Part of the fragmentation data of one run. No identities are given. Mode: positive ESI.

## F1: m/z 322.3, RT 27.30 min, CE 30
#mz,intensity
222.9,100
215.6,73
223.0,72
301.5,67
113.6,65
259.2,62
85.0,61
135.0,58
89.1,57
303.5,57

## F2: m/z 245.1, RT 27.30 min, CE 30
#mz,intensity
222.4,100
222.4,46
62.9,29
53.4,28
76.6,27
154.2,26
152.2,26
80.6,25
81.0,25
63.0,25

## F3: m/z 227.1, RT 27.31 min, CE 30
#mz,intensity
222.9,100
74.1,35
62.9,28
68.0,27
91.1,26
70.9,26
71.0,26
68.1,25
62.8,25
111.3,24

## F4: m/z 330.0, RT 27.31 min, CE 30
#mz,intensity
222.8,100
225.1,64
68.7,57
314.6,52
86.6,51
196.2,49
71.7,49
71.5,46
134.7,46
92.2,44

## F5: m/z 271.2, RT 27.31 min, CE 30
#mz,intensity
225.1,100
223.8,96
225.1,84
223.8,81
134.8,75
71.5,71
67.1,67
66.1,65
195.9,64
235.7,64

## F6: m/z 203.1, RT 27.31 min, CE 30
#mz,intensity
73.4,100
63.0,93
65.4,90
97.6,89
156.1,83
57.7,83
97.3,83
50.4,82

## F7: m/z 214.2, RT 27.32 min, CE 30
#mz,intensity
62.9,100
65.4,93
172.6,83
60.7,80
68.1,79
68.1,76
138.8,75
119.4,73
68.1,72
70.9,71

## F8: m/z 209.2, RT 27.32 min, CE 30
#mz,intensity
65.4,100
62.8,99
61.3,99
169.0,95
77.3,92
65.3,86
61.0,85
89.5,84
90.3,83
73.9,82

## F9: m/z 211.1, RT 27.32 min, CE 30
#mz,intensity
142.7,100
73.9,97
77.3,93
159.6,92
85.9,85
88.4,84
65.4,83
159.5,82
64.4,81
54.2,81

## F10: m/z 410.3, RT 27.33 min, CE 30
#mz,intensity
224.8,100
224.8,86
68.0,69
73.9,60
65.3,58
370.3,56
116.4,55
73.9,53
267.2,51
53.5,50

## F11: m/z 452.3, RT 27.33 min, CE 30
#mz,intensity
224.6,100
221.6,78
73.8,68
110.0,67
99.2,66
65.4,64
122.7,59
103.3,56
82.3,55
288.5,55

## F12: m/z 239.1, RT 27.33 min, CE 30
#mz,intensity
223.2,100
118.3,52
208.4,51
68.4,49
131.8,49
163.8,48
53.5,48
77.3,46
52.3,46
68.0,45

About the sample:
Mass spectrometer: Thermo Q Exactive HF-X Orbitrap
Study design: Lipidomics of plasma lipoprotein fractions separated by size exclusion chromatography from transgenic mice carrying human PNPLA3 I148M or wild-type PNPLA3. The aim is to compare triglyceride abundance across VLDL fractions to assess VLDL secretion differences.
Run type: pooled QC
Method: reversed phase C30, polarity switching
Sample: sec fraction: QC Pool; material: Blood (plasma); chromatography: Reversed phase; Thermo Accucore C30 (150 x 2.1 mm, 2.6 µm)
Data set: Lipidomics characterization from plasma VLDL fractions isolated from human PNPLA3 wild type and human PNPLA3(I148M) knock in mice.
